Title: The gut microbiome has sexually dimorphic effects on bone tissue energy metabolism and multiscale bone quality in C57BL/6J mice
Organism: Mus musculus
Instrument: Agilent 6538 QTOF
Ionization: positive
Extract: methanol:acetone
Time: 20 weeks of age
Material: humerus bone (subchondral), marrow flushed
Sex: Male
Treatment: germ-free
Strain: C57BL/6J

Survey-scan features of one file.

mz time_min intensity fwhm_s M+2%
176.062 4.27 2.8e4 10 -
304.165 4.27 2.5e4 7 -
192.034 4.27 1.4e4 7 -
160.127 4.27 1.3e4 10 -
132.099 4.27 1.2e4 10 -
724.431 4.27 1.2e4 8 -
192.121 4.27 1.1e4 10 -
267.193 4.27 9.4e3 7 -
328.009 4.27 8.5e3 5 -
713.967 4.27 7.2e3 5 -
188.065 4.27 6.7e3 16 -
348.169 4.30 4.4e4 11 -
392.199 4.30 3.3e4 12 -
354.244 4.32 2.6e4 14 -
205.153 4.32 2.0e4 12 -
670.356 4.32 1.2e4 10 -
436.224 4.32 1.1e4 12 -
717.353 4.36 4.6e4 10 15
696.429 4.36 1.2e4 10 -
724.459 4.36 9.9e3 7 -
362.685 4.36 9.8e3 8 -
701.385 4.39 4.3e4 10 -
362.189 4.39 3.2e4 12 -
654.379 4.39 1.4e4 10 -
226.037 4.39 1.3e4 18 -
112.895 4.39 1.1e4 19 -
651.899 4.39 8.3e3 14 -
376.221 4.41 5.4e4 12 -
662.366 4.41 1.6e4 12 -
420.247 4.43 1.9e4 20 -
185.958 4.43 1.2e4 20 -
464.278 4.43 6.6e3 14 -
169.983 4.45 3.6e4 18 -
730.472 4.45 9.6e3 12 -
738.455 4.45 9.1e3 12 -
136.045 4.48 8.0e3 5 -
727.993 4.48 7.0e3 12 -
103.053 4.52 1.2e4 8 -
120.078 4.55 6.0e4 8 -
136.074 4.55 1.8e4 8 -
137.106 4.55 1.4e4 105 -
210.043 4.55 1.1e4 19 -
123.042 4.55 1.0e4 10 -
716.450 4.55 8.9e3 10 -
347.287 4.55 8.3e3 11 -
165.050 4.55 8.0e3 10 -
684.376 4.55 7.2e3 15 -
387.277 4.57 6.5e4 8 -
676.393 4.57 1.8e4 11 -
129.098 4.57 6.5e3 5 -
365.100 4.59 9.4e3 31 -
761.378 4.59 9.2e3 10 -
139.100 4.59 9.0e3 18 -
214.222 4.59 7.2e3 10 -
384.196 4.61 6.8e4 10 -
365.293 4.61 5.9e4 8 -
745.408 4.61 3.9e4 10 10
398.270 4.61 1.9e4 8 -
174.143 4.61 1.1e4 14 -
392.186 4.61 8.5e3 7 -
521.323 4.61 7.9e3 10 -
485.351 4.64 1.7e4 11 -
128.140 4.64 8.3e3 46 -
752.480 4.66 1.1e4 11 -
112.891 4.66 7.9e3 7 -
173.199 4.66 7.2e3 11 -
442.295 4.68 1.5e4 7 -
157.166 4.70 6.5e3 22 -
698.404 4.75 1.3e4 10 -
166.128 4.75 1.0e4 112 -
486.317 4.75 7.8e3 7 -
192.155 4.82 7.8e3 46 -
139.104 4.84 1.1e4 20 -
124.082 4.86 1.6e6 105 -
406.214 4.86 4.7e4 10 -
789.433 4.86 2.6e4 12 -
152.115 4.86 1.5e4 71 -
784.476 4.86 8.3e3 10 -
812.513 4.86 8.0e3 8 -
774.495 4.86 7.3e3 10 -
214.003 4.86 6.0e3 26 -
414.195 4.86 6.0e3 5 -
138.097 4.89 1.2e5 54 -
805.411 4.89 6.5e3 8 -
164.024 4.91 1.3e4 14 -
125.087 4.93 1.3e5 105 -
460.262 4.93 1.1e4 50 -
124.191 4.93 9.2e3 93 -
124.198 4.93 8.2e3 8 -
124.229 4.95 6.5e3 45 -
139.104 4.98 1.1e4 60 -
124.183 4.98 1.0e4 10 -
124.260 5.00 6.0e3 56 -
256.818 5.07 9.8e3 69 -
254.821 5.09 8.0e3 74 -
428.227 5.11 3.9e4 8 -
833.464 5.11 2.0e4 8 -
828.502 5.11 6.7e3 8 -
856.536 5.11 6.3e3 8 -
160.031 5.16 9.8e3 10 -
